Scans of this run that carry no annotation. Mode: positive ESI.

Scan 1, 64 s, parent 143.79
106.81, 0.474
120.77, 0.358
122.77, 0.326
129.77, 0.526
133.79, 1.000
134.75, 0.411

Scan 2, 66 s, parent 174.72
63.03, 0.178
81.62, 0.145
96.92, 0.131
106.84, 0.182
122.77, 0.145
124.79, 0.165
129.93, 0.114
132.81, 0.192
133.78, 0.737
134.07, 0.131
134.78, 0.148
134.98, 0.081
135.01, 0.138
136.74, 0.148
138.75, 0.151
138.78, 0.239
140.75, 0.185
150.74, 0.212
154.76, 0.151
156.73, 0.259
170.71, 0.158
174.72, 1.000

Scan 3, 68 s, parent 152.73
58.24, 0.440
61.85, 0.450
80.83, 0.210
83.18, 0.450
116.76, 1.000
134.75, 0.740
136.74, 0.450
152.73, 0.470

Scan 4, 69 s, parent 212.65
88.82, 0.472
97.80, 0.538
98.81, 0.797
115.80, 0.583
116.76, 0.648
116.95, 0.056
117.89, 0.389
122.79, 0.398
124.79, 0.426
133.78, 1.000
134.79, 0.398
141.73, 0.463
142.78, 0.602
151.62, 0.398
156.73, 0.556
156.82, 0.093
164.78, 0.472
169.15, 0.491
172.71, 0.491
177.72, 0.426
184.22, 0.454

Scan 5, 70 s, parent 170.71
106.81, 0.310
108.29, 0.304
109.10, 0.228
116.76, 0.497
117.76, 0.322
125.29, 0.333
133.78, 0.538
134.67, 0.281
134.74, 1.000
136.83, 0.287
138.75, 0.263
149.79, 0.211
152.73, 0.597
153.73, 0.263
156.03, 0.117
156.72, 0.234
168.79, 0.251
170.73, 0.281

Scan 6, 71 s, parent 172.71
82.54, 0.316
84.90, 0.281
91.09, 0.187
107.80, 0.345
108.90, 0.193
115.80, 0.479
116.76, 0.339
125.66, 0.304
131.81, 0.322
131.98, 0.251
134.15, 0.257
134.74, 0.737
136.75, 0.281
138.75, 1.000
142.87, 0.181
145.74, 0.286
147.81, 0.298
152.73, 0.614
154.73, 0.328
156.73, 0.807
170.71, 0.392
172.74, 0.281

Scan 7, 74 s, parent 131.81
79.61, 0.547
97.81, 1.000
116.76, 0.703
132.00, 0.656

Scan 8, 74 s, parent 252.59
77.12, 0.178
105.92, 0.163
130.74, 0.185
153.73, 0.203
156.99, 0.196
158.70, 0.178
174.71, 0.145
183.62, 0.167
186.65, 0.145
198.64, 0.344
198.67, 0.145
212.03, 0.130
212.61, 0.141
215.01, 0.076
216.62, 0.399
217.62, 0.141
217.80, 0.181
220.15, 0.196
234.60, 1.000
235.61, 0.293
236.60, 0.239
252.58, 0.181

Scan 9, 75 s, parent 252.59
46.30, 0.309
104.92, 0.198
134.74, 0.251
138.84, 0.217
148.88, 0.183
149.81, 0.203
151.70, 0.213
172.66, 0.237
180.66, 0.372
183.64, 0.256
194.67, 0.213
198.63, 0.382
199.59, 0.213
200.63, 0.246
201.15, 0.251
212.23, 0.261
216.63, 0.420
221.55, 0.222
234.61, 1.000
235.58, 0.227
235.61, 0.290
252.57, 0.319

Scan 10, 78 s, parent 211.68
69.54, 0.372
97.81, 0.346
114.89, 0.244
115.80, 1.000
116.30, 0.365
118.76, 0.282
124.79, 0.647
125.80, 0.282
132.86, 0.237
133.78, 0.930
134.13, 0.083
134.75, 0.596
134.84, 0.122
136.75, 0.359
141.81, 0.212
142.78, 0.455
143.77, 0.282
153.84, 0.340
158.74, 0.314
159.73, 0.314
163.72, 0.628
170.71, 0.301

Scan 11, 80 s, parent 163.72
104.92, 0.280
106.80, 0.084
112.36, 0.413
112.87, 0.343
115.80, 0.294
116.76, 0.336
119.90, 0.175
123.26, 0.259
123.90, 0.266
124.79, 1.000
133.79, 0.364
134.22, 0.084
134.74, 0.287
135.75, 0.308
141.18, 0.098
147.73, 0.273
149.73, 0.168
153.94, 0.140
154.76, 0.154
155.50, 0.105
163.72, 0.231

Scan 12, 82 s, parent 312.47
104.09, 0.427
200.83, 0.500
210.11, 0.604
215.15, 0.604
218.55, 0.438
222.55, 0.448
230.55, 0.448
236.79, 0.448
237.81, 0.417
240.70, 0.427
254.53, 0.573
259.52, 0.417
264.00, 0.531
268.52, 0.521
268.69, 0.552
271.05, 0.417
271.51, 0.479
276.51, 0.740
278.47, 0.562
294.49, 0.583
296.48, 1.000
312.47, 0.448

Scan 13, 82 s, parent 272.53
123.66, 0.489
128.77, 0.554
128.80, 0.805
137.50, 0.478
137.85, 0.446
180.82, 0.413
190.90, 0.337
194.64, 0.554
200.66, 0.728
201.68, 0.500
210.62, 0.533
211.62, 0.619
216.63, 0.522
229.61, 0.489
231.73, 0.489
232.61, 0.608
234.61, 1.000
236.62, 0.652
237.61, 0.478
260.54, 0.489
272.76, 0.457
272.86, 0.554

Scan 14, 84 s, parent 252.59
45.94, 0.214
54.49, 0.190
97.86, 0.167
114.92, 0.179
115.48, 0.250
118.79, 0.218
130.81, 0.218
145.75, 0.278
155.70, 0.210
158.76, 0.210
167.67, 0.206
173.16, 0.171
184.66, 0.230
191.24, 0.206
198.63, 0.345
203.78, 0.175
216.62, 0.357
218.62, 0.222
234.61, 1.000
236.60, 0.437
242.70, 0.222
252.59, 0.266

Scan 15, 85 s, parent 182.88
46.35, 0.200
51.18, 0.177
55.99, 0.135
88.81, 0.235
88.82, 0.438
96.86, 0.173
97.81, 0.431
106.81, 0.412
115.80, 0.231
116.30, 0.200
119.10, 0.108
124.79, 0.492
125.79, 0.211
128.13, 0.177
133.78, 1.000
134.78, 0.219
142.78, 0.619
142.99, 0.062
143.27, 0.204
156.74, 0.223
164.72, 0.192
177.08, 0.150

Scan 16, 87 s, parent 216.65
92.85, 0.560
108.88, 0.066
116.51, 0.560
116.76, 1.000
122.77, 0.637
134.75, 0.483
154.76, 0.439
156.74, 0.385
168.67, 0.527
172.64, 0.176
174.73, 0.330
175.70, 0.341
183.19, 0.517
191.66, 0.583
193.66, 0.165
196.61, 0.308
196.72, 0.505
198.63, 0.385

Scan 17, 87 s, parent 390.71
65.14, 0.350
136.26, 0.369
144.68, 0.524
148.81, 1.000
225.60, 0.524
231.58, 0.427
240.56, 0.320
256.50, 0.495
256.52, 0.350
283.87, 0.272
305.38, 0.612
306.57, 0.330
315.97, 0.408
318.39, 0.320
330.82, 0.340
337.28, 0.340
337.39, 0.340
346.40, 0.369
348.84, 0.485
356.37, 0.330
372.32, 0.340
376.32, 0.622

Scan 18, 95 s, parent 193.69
115.80, 0.602
116.76, 0.613
134.74, 1.000
135.74, 0.538
148.87, 0.419
152.73, 0.323
156.73, 0.430
174.72, 0.527

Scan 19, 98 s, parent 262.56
55.30, 0.318
63.16, 0.271
80.38, 0.344
98.83, 0.278
131.24, 0.311
142.77, 0.377
156.80, 0.079
160.49, 0.305
162.82, 0.252
166.79, 0.278
179.15, 0.278
186.42, 0.298
192.60, 0.338
198.64, 0.344
200.62, 0.265
200.65, 0.265
204.83, 0.238
216.62, 0.265
233.16, 0.219
234.61, 1.000
247.56, 0.371

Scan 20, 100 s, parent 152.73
85.79, 0.211
104.68, 0.205
105.29, 0.062
116.76, 0.677
134.74, 1.000
136.74, 0.242
152.73, 0.205

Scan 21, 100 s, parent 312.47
58.89, 0.276
61.46, 0.286
126.74, 0.211
128.91, 0.313
180.79, 0.216
206.56, 0.232
214.62, 0.281
217.58, 0.276
241.54, 0.211
252.04, 0.195
252.53, 0.195
258.53, 0.189
258.56, 0.249
259.51, 0.254
270.52, 0.232
276.50, 1.000
278.50, 0.211
290.48, 0.292
294.49, 0.465
306.68, 0.184
310.74, 0.195
312.46, 0.368

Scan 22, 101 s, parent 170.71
58.45, 0.233
85.22, 0.325
103.88, 0.285
106.81, 0.302
116.76, 1.000
124.79, 0.285
124.82, 0.099
126.50, 0.122
128.80, 0.262
133.78, 0.430
134.74, 0.500
142.77, 0.552
145.41, 0.099
149.80, 0.215
152.73, 0.378
152.78, 0.186
170.71, 0.628

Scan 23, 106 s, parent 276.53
93.43, 0.310
94.75, 0.327
95.76, 0.318
116.81, 0.283
126.82, 0.389
134.74, 0.858
152.73, 0.690
175.64, 0.416
194.62, 0.389
198.64, 1.000
199.63, 0.336
201.98, 0.318
203.64, 0.442
210.68, 0.363
212.60, 0.301
214.60, 0.354
218.62, 0.345
229.11, 0.469
238.07, 0.354
259.33, 0.318

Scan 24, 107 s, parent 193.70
91.93, 0.616
97.85, 0.212
112.75, 0.394
116.76, 1.000
117.75, 0.333
120.85, 0.364
132.77, 0.535
133.86, 0.434
134.74, 0.313
135.74, 0.384
152.73, 0.525
152.81, 0.576
158.74, 0.344
168.72, 0.283
172.71, 0.455
174.72, 0.293
189.05, 0.051

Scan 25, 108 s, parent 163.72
73.87, 0.481
88.03, 0.199
88.82, 0.327
97.81, 0.308
98.31, 0.340
98.90, 0.147
106.81, 0.301
115.80, 0.301
116.80, 0.378
116.90, 0.333
119.90, 0.256
122.82, 0.269
124.79, 1.000
126.29, 0.308
133.78, 0.730
134.78, 0.301
136.75, 0.308
142.78, 0.404
144.87, 0.218
147.81, 0.269
154.74, 0.295
163.72, 0.333

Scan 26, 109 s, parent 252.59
56.62, 0.190
74.42, 0.213
131.41, 0.198
152.76, 0.186
164.73, 0.190
181.76, 0.225
182.65, 0.198
198.64, 0.574
198.84, 0.112
199.64, 0.333
200.62, 0.329
201.78, 0.136
216.62, 0.302
217.62, 0.520
234.60, 1.000
235.60, 0.271
239.58, 0.213
252.58, 0.298

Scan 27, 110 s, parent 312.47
146.12, 0.335
170.81, 0.285
179.88, 0.298
192.60, 0.285
192.63, 0.247
207.25, 0.234
214.03, 0.304
218.57, 0.253
234.56, 0.291
238.55, 0.285
240.09, 0.323
250.58, 0.266
258.52, 0.354
263.80, 0.266
270.03, 0.285
271.97, 0.272
276.50, 0.260
277.50, 0.240
290.49, 0.253
294.49, 1.000
296.48, 0.260
312.48, 0.272

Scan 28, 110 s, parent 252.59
51.46, 0.234
51.90, 0.217
58.00, 0.199
84.98, 0.217
104.91, 0.186
120.78, 0.208
140.68, 0.195
148.35, 0.257
170.72, 0.199
198.64, 0.464
200.16, 0.181
200.62, 0.243
208.62, 0.208
216.62, 0.491
218.74, 0.239
220.10, 0.177
234.61, 1.000
235.59, 0.305
236.59, 0.345
237.58, 0.217
239.59, 0.208
252.57, 0.469

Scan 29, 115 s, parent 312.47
73.72, 0.417
136.85, 0.333
162.80, 0.477
172.05, 0.379
174.64, 0.386
176.59, 0.326
177.66, 0.326
196.63, 0.341
196.75, 0.417
206.62, 0.364
215.57, 0.477
227.04, 0.401
258.52, 0.485
260.52, 0.447
263.52, 0.432
276.51, 1.000
277.51, 0.379
281.51, 0.333
291.47, 0.371
294.49, 0.568
308.96, 0.477
310.69, 0.326

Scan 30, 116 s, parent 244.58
48.85, 0.381
50.06, 0.171
96.96, 0.048
117.93, 0.248
134.76, 0.372
136.74, 0.314
148.79, 0.362
153.85, 0.391
162.70, 0.429
172.66, 0.467
174.73, 0.448
184.71, 0.457
185.63, 0.419
190.67, 0.419
197.71, 0.343
198.14, 0.200
200.63, 0.333
200.65, 0.572
204.75, 0.362
234.61, 0.314
239.58, 1.000

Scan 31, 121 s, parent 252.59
92.93, 0.199
104.00, 0.162
122.09, 0.218
145.73, 0.231
176.63, 0.241
177.66, 0.231
178.66, 0.227
179.66, 0.218
181.18, 0.180
182.41, 0.231
190.84, 0.218
196.62, 0.213
198.64, 1.000
200.63, 0.393
207.82, 0.171
216.62, 0.204
217.63, 0.208
218.63, 0.218
234.61, 0.634
235.60, 0.315
236.60, 0.458
252.60, 0.504

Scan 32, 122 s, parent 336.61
63.46, 0.386
99.25, 0.287
144.88, 0.594
152.90, 0.396
169.70, 0.584
178.65, 0.475
185.86, 0.347
214.59, 0.386
258.52, 0.228
268.52, 0.475
276.50, 0.554
280.63, 0.198
282.51, 0.386
283.48, 0.297
290.46, 1.000
297.43, 0.396
299.94, 0.446
303.45, 0.426
309.46, 0.188
310.46, 0.406
312.76, 0.426

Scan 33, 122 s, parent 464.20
226.81, 0.152
232.53, 0.247
269.53, 0.443
292.48, 0.272
314.40, 0.215
316.40, 0.203
319.35, 0.171
334.36, 0.279
334.38, 0.165
334.38, 0.279
340.82, 0.266
342.87, 0.215
351.36, 0.279
352.36, 0.335
368.35, 0.222
370.34, 1.000
382.36, 0.297
393.25, 0.234
400.32, 0.234
401.27, 0.228
408.23, 0.266
415.24, 0.253

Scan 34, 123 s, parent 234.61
97.91, 0.320
101.40, 0.344
113.80, 0.295
123.00, 0.041
130.81, 0.336
138.77, 0.492
152.73, 0.344
174.67, 0.402
177.66, 0.443
182.65, 0.303
183.64, 0.303
188.66, 0.369
198.64, 0.812
200.64, 0.303
203.63, 0.418
216.62, 0.303
229.14, 0.426
232.63, 0.361
234.61, 1.000

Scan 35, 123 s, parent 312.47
84.14, 0.255
115.86, 0.190
160.86, 0.272
186.65, 0.212
202.60, 0.223
231.60, 0.255
233.56, 0.261
245.53, 0.201
248.50, 0.266
249.52, 0.190
251.02, 0.282
258.52, 0.543
259.03, 0.217
261.51, 0.261
276.50, 0.206
278.49, 0.217
288.50, 0.206
290.97, 0.185
294.49, 1.000
295.49, 0.586
312.47, 0.212
312.74, 0.288

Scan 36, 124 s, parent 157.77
57.97, 0.165
58.79, 0.399
70.53, 0.316
89.82, 0.310
97.82, 0.329
98.81, 0.304
103.30, 0.310
106.81, 0.576
107.80, 0.392
116.76, 0.481
121.77, 0.386
125.29, 0.361
125.79, 0.354
133.78, 1.000
134.78, 0.367
135.02, 0.108
135.78, 0.342
143.07, 0.101
143.92, 0.127

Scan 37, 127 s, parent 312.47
114.19, 0.395
134.85, 0.254
155.29, 0.377
170.68, 0.667
186.66, 0.386
191.48, 0.386
194.62, 0.377
196.68, 0.386
230.58, 0.395
238.54, 0.395
251.54, 0.641
258.52, 0.404
258.75, 0.088
260.76, 0.351
261.03, 0.342
270.52, 0.474
273.95, 0.254
276.51, 1.000
278.50, 0.404
291.47, 0.430
294.48, 0.570
294.91, 0.088

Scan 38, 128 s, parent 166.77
101.57, 0.500
114.78, 0.509
116.16, 0.205
117.22, 0.125
123.89, 0.295
125.79, 0.473
133.78, 1.000

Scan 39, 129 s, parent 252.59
46.68, 0.268
118.91, 0.141
130.05, 0.214
138.76, 0.205
158.69, 0.209
165.66, 0.209
180.66, 0.205
184.21, 0.255
198.64, 1.000
199.62, 0.532
203.65, 0.223
208.62, 0.223
210.76, 0.186
212.63, 0.196
216.54, 0.200
216.62, 0.305
226.58, 0.214
234.60, 0.596
235.61, 0.200
236.93, 0.068
245.78, 0.100
252.58, 0.423

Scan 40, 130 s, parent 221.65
48.69, 0.357
88.47, 0.372
113.80, 0.140
116.76, 0.318
134.74, 0.427
134.81, 0.481
152.73, 1.000
159.85, 0.109
161.65, 0.256
165.75, 0.388
170.71, 0.349
177.65, 0.326
180.68, 0.240

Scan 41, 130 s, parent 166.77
97.76, 0.450
98.14, 0.171
116.76, 0.264
121.76, 0.070
124.79, 0.349
133.78, 0.457
136.38, 0.147
142.78, 1.000

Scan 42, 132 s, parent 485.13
182.88, 0.517
184.92, 0.714
188.81, 0.517
198.78, 0.396
291.98, 0.406
293.55, 0.396
300.46, 0.374
319.81, 0.571
322.41, 1.000
322.79, 0.330
332.38, 0.374
336.90, 0.264
358.31, 0.494
359.34, 0.461
368.50, 0.231
374.27, 0.308
374.31, 0.417
388.31, 0.583
392.25, 0.242
396.25, 0.363
410.25, 0.308
429.24, 0.406

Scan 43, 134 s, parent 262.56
55.13, 0.302
77.40, 0.446
78.88, 0.158
106.80, 0.424
110.95, 0.086
134.27, 0.316
138.76, 0.360
140.84, 0.252
153.74, 0.302
164.68, 0.396
170.04, 0.230
198.64, 0.367
200.65, 0.353
205.12, 0.374
212.61, 0.381
216.61, 0.309
219.99, 0.223
232.58, 0.302
234.60, 1.000
237.67, 0.331
246.56, 0.309
252.59, 0.338

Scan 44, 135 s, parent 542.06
124.29, 0.118
173.78, 0.373
189.08, 0.255
190.28, 0.373
201.18, 0.282
345.47, 0.300
370.34, 0.109
370.49, 0.118
371.48, 0.236
371.96, 0.209
379.32, 0.200
380.26, 0.673
382.29, 0.300
387.31, 0.327
393.24, 0.455
397.28, 0.309
417.73, 0.536
428.22, 1.000
430.18, 0.155
446.11, 0.309
446.25, 0.536
450.17, 0.300

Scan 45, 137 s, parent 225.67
49.31, 0.438
63.23, 0.367
98.06, 0.297
116.75, 0.563
116.80, 0.313
120.78, 1.000
124.78, 0.375
138.76, 0.594
151.87, 0.344
151.93, 0.133
156.75, 0.453
158.75, 0.375
160.68, 0.313
161.69, 0.422
161.74, 0.391
163.72, 0.328
166.16, 0.227
174.73, 0.649
184.70, 0.367
192.71, 0.446

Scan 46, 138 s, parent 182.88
49.73, 0.292
106.81, 0.396
115.80, 0.332
116.76, 0.160
116.79, 0.196
117.80, 0.184
118.05, 0.212
120.77, 0.188
124.79, 0.228
126.14, 0.056
128.34, 0.188
133.78, 1.000
134.28, 0.224
142.77, 0.220
145.74, 0.192
146.74, 0.172
170.71, 0.168
174.72, 0.240

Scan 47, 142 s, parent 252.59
57.95, 0.256
61.48, 0.308
86.46, 0.340
99.94, 0.218
137.71, 0.308
154.83, 0.346
155.69, 0.404
159.92, 0.321
178.67, 0.314
183.16, 0.397
183.64, 0.391
186.65, 0.353
194.18, 0.346
198.63, 1.000
200.63, 0.333
200.65, 0.333
209.75, 0.314
216.62, 0.507
217.62, 0.321
234.61, 0.917
236.60, 0.321
252.58, 0.308

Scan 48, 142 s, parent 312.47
128.95, 0.333
161.02, 0.041
185.61, 0.366
198.71, 0.366
225.59, 0.472
230.59, 0.366
237.01, 0.358
242.55, 0.415
252.55, 0.366
258.51, 0.577
264.52, 0.350
269.53, 0.390
273.47, 0.488
276.50, 0.415
277.55, 0.350
286.47, 0.415
286.72, 0.114
291.47, 0.464
291.97, 0.350
294.49, 1.000
295.48, 0.618

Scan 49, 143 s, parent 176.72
60.04, 0.170
73.34, 0.205
90.14, 0.245
106.83, 0.510
116.80, 0.249
117.29, 0.209
123.89, 0.174
123.97, 0.158
124.85, 0.170
128.31, 0.194
129.82, 0.300
133.78, 0.209
138.75, 0.486
140.75, 0.202
144.76, 0.209
156.73, 0.581
158.74, 0.296
159.92, 0.166
165.24, 0.209
174.72, 1.000
176.72, 0.521
176.79, 0.209

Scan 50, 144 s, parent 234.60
85.73, 0.555
88.90, 0.545
104.88, 0.198
117.75, 0.525
138.79, 0.436
140.78, 0.357
152.73, 0.357
152.75, 0.436
168.73, 0.684
169.03, 0.267
176.21, 0.307
182.14, 0.505
182.64, 0.357
191.67, 0.376
192.66, 0.357
196.76, 0.475
199.63, 0.346
200.63, 1.000
205.79, 0.277
208.62, 0.416
234.61, 0.505

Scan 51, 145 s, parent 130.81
87.66, 0.682
112.95, 0.349
116.76, 1.000
118.76, 0.424
118.79, 0.682
120.76, 0.743

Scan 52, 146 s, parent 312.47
60.21, 0.366
61.30, 0.301
91.50, 0.301
104.92, 0.382
108.94, 0.398
109.87, 0.350
110.16, 0.382
136.85, 0.252
196.63, 0.374
219.59, 0.325
252.05, 0.382
254.52, 0.455
258.52, 0.724
264.46, 0.472
267.68, 0.431
276.50, 0.837
277.50, 0.488
278.49, 0.301
294.48, 1.000
296.48, 0.837
299.03, 0.260
312.47, 0.708

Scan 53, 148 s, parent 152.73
82.51, 0.475
106.83, 0.347
109.84, 0.313
111.75, 0.220
116.76, 1.000
118.09, 0.229
119.22, 0.296
127.84, 0.449
134.75, 0.763
135.16, 0.212
135.77, 0.441
140.33, 0.119
152.73, 0.356

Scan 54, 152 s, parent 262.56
93.26, 0.460
104.91, 0.210
106.81, 0.440
119.87, 0.310
120.98, 0.400
129.80, 0.510
161.77, 0.440
164.68, 0.440
169.81, 0.420
173.67, 0.640
180.66, 0.400
198.63, 0.560
200.63, 0.390
201.65, 0.410
216.62, 0.370
218.62, 0.460
234.61, 1.000
235.61, 0.410
238.59, 0.400
262.56, 0.500

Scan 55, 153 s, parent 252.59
55.25, 0.214
81.59, 0.210
112.84, 0.167
116.81, 0.214
117.66, 0.223
125.81, 0.236
127.75, 0.275
130.90, 0.172
137.76, 0.232
155.69, 0.244
164.68, 0.214
166.98, 0.206
174.72, 0.223
180.68, 0.227
198.64, 0.781
199.63, 0.206
216.62, 0.412
216.87, 0.219
227.19, 0.193
233.91, 0.150
234.60, 1.000
252.58, 0.326

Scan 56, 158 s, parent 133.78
85.41, 0.039
106.08, 0.449
106.81, 0.425
116.76, 0.276
116.77, 0.299
126.79, 0.401
133.78, 1.000

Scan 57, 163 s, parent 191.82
47.74, 0.297
97.85, 0.273
105.91, 0.226
106.91, 0.461
111.81, 0.250
114.77, 0.367
116.76, 0.289
117.01, 0.156
132.82, 0.172
133.86, 0.328
134.74, 1.000
141.75, 0.219
149.87, 0.312
152.73, 0.383
153.41, 0.117
155.74, 0.266
156.86, 0.297
170.72, 0.469
175.71, 0.305
180.80, 0.289
191.81, 0.336

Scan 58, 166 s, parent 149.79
116.72, 0.158
116.76, 1.000
116.79, 0.347
133.78, 0.537
134.74, 0.421

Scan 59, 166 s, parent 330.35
56.46, 0.396
94.92, 0.422
128.91, 1.000
130.81, 0.422
140.85, 0.388
184.79, 0.422
239.78, 0.483
244.34, 0.388
245.69, 0.466
250.80, 0.396
270.74, 0.388
272.48, 0.422
279.69, 0.543
280.00, 0.388
291.47, 0.474
295.05, 0.405
305.06, 0.405
311.74, 0.396
313.67, 0.457
324.75, 0.396
325.65, 0.646
328.73, 0.457

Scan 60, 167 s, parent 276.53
116.77, 0.456
126.85, 0.316
134.74, 0.728
143.77, 0.360
154.93, 0.302
158.69, 0.272
162.33, 0.389
165.82, 0.272
178.74, 0.360
182.67, 0.412
197.14, 0.345
198.64, 0.463
204.64, 0.389
210.90, 0.272
216.62, 1.000
217.11, 0.448
225.58, 0.287
234.61, 0.441
235.60, 0.646
236.60, 0.389
239.74, 0.331
252.59, 0.801

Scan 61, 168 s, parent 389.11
79.03, 0.393
109.91, 0.422
143.91, 0.630
148.80, 1.000
161.86, 0.400
170.86, 0.659
214.83, 0.400
232.76, 0.385
234.79, 0.393
235.59, 0.481
238.81, 0.385
252.75, 0.719
266.71, 0.570
270.52, 0.474
300.49, 0.497
302.43, 0.407
329.46, 0.407
345.03, 0.497
361.16, 0.445
364.37, 0.497
377.58, 0.600
378.59, 0.400

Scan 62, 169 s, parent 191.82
76.14, 0.263
97.85, 0.339
106.81, 0.281
106.91, 0.257
107.92, 0.257
108.07, 0.140
109.89, 0.181
116.76, 0.251
121.77, 0.205
121.88, 0.234
133.86, 1.000
134.82, 0.240
137.85, 0.193
156.74, 0.281
175.90, 0.181
176.62, 0.175
186.66, 0.246
191.81, 0.287

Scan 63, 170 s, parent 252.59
97.85, 0.276
106.13, 0.266
116.81, 0.287
117.81, 0.271
119.08, 0.240
128.01, 0.240
133.73, 0.271
158.69, 0.370
172.72, 0.312
192.78, 0.245
198.64, 0.901
208.62, 0.266
216.62, 1.000
216.67, 0.281
218.63, 0.297
222.25, 0.271
223.01, 0.287
234.52, 0.323
234.60, 0.859
235.58, 0.292
236.59, 0.438
252.58, 0.260

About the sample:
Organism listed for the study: Bryozoans and Tunicates
Mass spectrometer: maXis
Preparation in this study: Extracted with ethyl acetate and methanol; UPLC-MS/MS on a Bruker maXis qTOF.
Study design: Benthic interaction samples (mostly bryozoans and tunicates) were collected from ARMS plates in Moorea.
Sample: method: UPLC-MS/MS qTOF maXis; extract: ethyl acetate and methanol; setting: ARMS plates, Moorea, Pacific Ocean
Dataset: Moorea Interactions 2014 UPLC-MS/MS qTOF Maxis
